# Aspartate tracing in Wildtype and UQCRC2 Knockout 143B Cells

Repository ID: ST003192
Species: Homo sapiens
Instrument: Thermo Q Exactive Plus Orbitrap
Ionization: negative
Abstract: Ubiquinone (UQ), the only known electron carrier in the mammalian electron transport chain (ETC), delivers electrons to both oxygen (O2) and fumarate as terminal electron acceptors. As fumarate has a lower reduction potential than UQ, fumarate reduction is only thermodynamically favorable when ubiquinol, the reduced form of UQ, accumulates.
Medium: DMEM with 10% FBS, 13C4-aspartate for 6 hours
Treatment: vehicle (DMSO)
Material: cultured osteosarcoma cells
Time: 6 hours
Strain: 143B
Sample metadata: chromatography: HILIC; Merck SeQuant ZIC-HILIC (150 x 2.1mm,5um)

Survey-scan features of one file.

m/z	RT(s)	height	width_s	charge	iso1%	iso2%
123.901	649	3.1e5	83	-	-	-
136.948	649	2.1e5	143	-	-	-
149.008	649	2.1e5	17	-	-	-
129.054	655	2.9e5	16	-	-	-
93.033	656	3.5e6	13	-	-	-
611.144	656	2.8e6	13	1	24	-
667.064	658	2.8e5	15	1	51	54
305.068	659	3.4e5	13	-	-	-
613.141	659	2.8e5	12	-	-	-
166.053	662	5.9e5	20	-	-	-
101.059	663	3.2e5	9	-	-	-
134.893	663	2.9e5	26	-	-	-
261.072	666	3.1e5	13	1	12	-
229.046	669	4.0e5	14	-	-	-
115.039	669	2.2e5	23	-	-	-
247.057	671	5.2e5	14	1	9	-
123.901	671	2.8e5	17	-	-	-
482.961	672	3.6e5	20	1	13	-
129.018	673	2.5e5	6	-	-	-
166.053	675	5.6e5	6	-	-	-
111.007	675	4.8e5	7	-	-	-
93.033	676	3.5e6	9	-	-	-
101.059	676	3.6e5	19	-	-	-
338.988	679	8.0e5	26	-	-	-
96.959	681	1.9e6	19	-	-	-
173.008	682	8.4e5	16	1	9	-
93.033	684	3.7e6	7	-	-	-
195.032	684	5.4e5	38	-	-	-
85.028	684	3.6e5	15	-	-	-
129.018	685	7.2e5	16	-	-	-
191.019	687	5.0e6	39	1	7	2
76.969	687	4.5e5	44	-	-	-
123.901	687	2.4e5	16	-	-	-
111.007	688	7.5e5	9	-	-	-
175.024	688	3.1e5	16	-	-	-
117.927	689	2.6e5	31	-	-	-
121.039	694	2.8e5	144	-	-	-
93.033	695	3.5e6	9	-	-	-
101.059	695	3.3e5	17	1	7	-
115.039	695	2.2e5	10	-	-	-
134.893	698	5.0e5	36	-	-	-
76.969	700	4.3e5	39	-	-	-
117.927	700	3.3e5	10	-	-	-
101.059	705	3.1e5	10	-	-	-
134.893	710	4.4e5	12	-	-	-
106.040	711	1.0e6	6	-	-	-
117.018	711	6.8e5	17	-	-	-
107.035	711	3.7e5	6	-	-	-
132.055	711	2.3e5	6	-	-	-
166.053	713	6.9e5	10	-	-	-
117.927	713	3.7e5	7	-	-	-
94.036	714	2.6e5	15	-	-	-
166.053	723	7.6e5	10	-	-	-
134.893	723	5.3e5	9	-	-	-
93.033	724	3.4e6	6	-	-	-
130.086	724	4.4e5	131	1	8	-
129.054	726	3.0e5	74	-	-	-
115.039	726	2.2e5	22	-	-	-
106.040	727	7.1e5	12	-	-	-
107.035	727	2.2e5	13	-	-	-
93.033	729	3.6e6	7	-	-	-
166.053	729	7.4e5	6	-	-	-
117.927	733	4.4e5	7	-	-	-
78.958	735	6.3e5	19	-	-	-
106.040	738	5.7e5	7	-	-	-
76.969	738	4.2e5	13	-	-	-
134.893	742	5.6e5	9	-	-	-
117.927	746	3.8e5	6	-	-	-
93.033	748	3.5e6	9	1	7	-
166.053	748	7.1e5	12	-	-	-
115.039	749	2.2e5	16	-	-	-
134.893	754	4.5e5	12	-	-	-
240.870	754	3.8e5	84	-	-	-
101.059	757	3.6e5	97	-	-	-
238.870	757	3.0e5	57	-	-	-
107.035	758	4.1e5	10	-	-	-
234.872	758	2.4e5	76	-	-	-
115.039	758	2.3e5	15	-	-	-
132.055	758	2.3e5	12	-	-	-
155.107	758	2.0e5	147	1	11	-
106.040	759	9.6e5	10	1	7	-
78.958	759	5.4e5	6	-	-	-
145.097	759	4.6e5	20	-	-	-
76.969	759	4.2e5	16	-	-	-
237.871	759	2.7e5	79	-	-	-
134.893	761	5.2e5	12	-	-	-
116.070	761	2.1e5	52	-	-	-
93.033	764	3.5e6	6	1	8	-
78.958	764	4.8e5	9	-	-	-
106.040	768	4.8e5	9	-	-	-
117.927	771	3.9e5	4	-	-	-
115.039	771	2.4e5	10	-	-	-
302.051	771	1.9e6	13	1	14	2
342.044	771	2.3e5	16	1	14	-
320.062	773	2.2e6	13	1	13	3
240.051	773	5.8e5	13	-	-	-
419.987	773	4.2e5	11	1	20	-
76.969	773	4.0e5	12	-	-	-
110.023	773	2.4e5	7	-	-	-
93.033	774	3.7e6	6	-	-	-
129.054	774	3.2e5	12	-	-	-
101.023	774	2.0e5	179	-	-	-
166.053	775	7.2e5	6	-	-	-
134.893	780	1.6e6	9	-	-	-
166.053	780	7.7e5	6	-	-	-
136.890	780	4.8e5	12	-	-	-
76.969	780	4.2e5	13	-	-	-
146.045	780	3.0e5	4	-	-	-
145.061	780	2.4e5	6	-	-	-
106.040	781	5.1e5	12	-	-	-
93.033	787	3.4e6	6	-	-	-
166.053	787	7.5e5	10	-	-	-
76.969	790	4.0e5	7	-	-	-
117.927	793	4.0e5	7	-	-	-
93.033	794	3.4e6	7	-	-	-
173.103	794	7.6e5	25	-	-	-
153.066	794	3.3e5	38	-	-	-
129.054	794	3.0e5	35	-	-	-
131.081	796	3.0e5	16	-	-	-
106.040	797	7.7e5	14	1	5	-
107.035	797	2.8e5	13	-	-	-
115.039	800	2.4e5	35	-	-	-
93.033	804	3.3e6	9	-	-	-
76.969	804	4.2e5	12	-	-	-
134.893	806	5.5e5	12	-	-	-
117.927	806	4.4e5	6	-	-	-
116.070	806	2.1e5	48	-	-	-
94.036	807	2.6e5	46	-	-	-
141.091	809	2.3e5	147	-	-	-
78.958	812	4.3e5	20	-	-	-
93.033	813	3.5e6	9	-	-	-
101.023	813	2.1e5	176	-	-	-
134.893	815	5.2e5	12	-	-	-
76.969	815	4.0e5	16	-	-	-
129.054	816	2.8e5	7	-	-	-
74.992	816	2.3e5	192	-	-	-
166.053	818	7.7e5	6	-	-	-
115.039	818	2.5e5	16	-	-	-
106.040	822	7.1e5	16	-	-	-
117.927	825	4.6e5	6	-	-	-
93.033	826	3.3e6	7	-	-	-
96.968	828	3.9e5	6	-	-	-
166.053	834	7.5e5	9	-	-	-
134.893	834	4.5e5	12	-	-	-
96.968	834	3.9e5	16	-	-	-
117.927	835	4.5e5	10	-	-	-
78.958	838	3.3e5	6	-	-	-
166.053	844	8.4e5	13	-	-	-
117.927	844	5.1e5	4	-	-	-
87.044	848	2.1e5	211	-	-	-
93.033	850	3.3e6	13	-	-	-
96.968	850	3.4e5	13	-	-	-
115.039	851	2.5e5	17	-	-	-
107.035	854	2.2e5	13	-	-	-
76.969	863	4.0e5	47	-	-	-
78.958	863	3.3e5	12	-	-	-
94.992	863	2.2e5	29	-	-	-
130.086	866	3.2e5	45	-	-	-
134.893	869	5.4e5	12	-	-	-
117.927	869	5.3e5	10	-	-	-
96.968	869	3.5e5	12	-	-	-
93.033	871	3.2e6	7	-	-	-
106.040	871	8.9e5	7	-	-	-
166.053	871	8.2e5	6	-	-	-
101.059	871	3.2e5	47	-	-	-
128.034	871	3.0e5	32	-	-	-
109.039	871	2.8e5	16	-	-	-
115.039	871	2.3e5	28	1	8	-
76.969	874	3.9e5	15	-	-	-
117.927	876	5.2e5	16	-	-	-
93.033	877	3.3e6	6	-	-	-
96.968	877	3.2e5	6	-	-	-
166.053	879	8.0e5	6	-	-	-
93.033	882	3.1e6	4	1	8	-
106.040	883	6.3e5	9	-	-	-
78.958	883	3.1e5	31	-	-	-
96.968	885	3.0e5	4	-	-	-
101.059	887	3.0e5	13	-	-	-
76.969	890	3.8e5	36	-	-	-
94.992	890	2.6e5	34	-	-	-
166.053	892	8.4e5	10	-	-	-
134.893	892	5.5e5	10	-	-	-
121.039	892	3.1e5	240	-	-	-
129.054	892	3.0e5	90	-	-	-
93.033	893	3.3e6	12	-	-	-
89.023	893	3.3e5	76	-	-	-
128.034	893	2.8e5	12	-	-	-
115.039	893	2.2e5	15	-	-	-
141.091	893	2.2e5	22	-	-	-
101.059	895	3.1e5	10	-	-	-
117.927	896	5.7e5	10	-	-	-
94.992	901	2.4e5	4	-	-	-
93.033	902	3.3e6	10	-	-	-
106.040	902	7.8e5	9	1	7	-
117.927	902	5.8e5	10	-	-	-
107.035	904	2.3e5	20	-	-	-
166.053	905	8.5e5	19	-	-	-
101.059	905	3.4e5	15	1	5	-
89.023	905	2.9e5	19	-	-	-
134.893	909	2.2e6	9	-	-	-
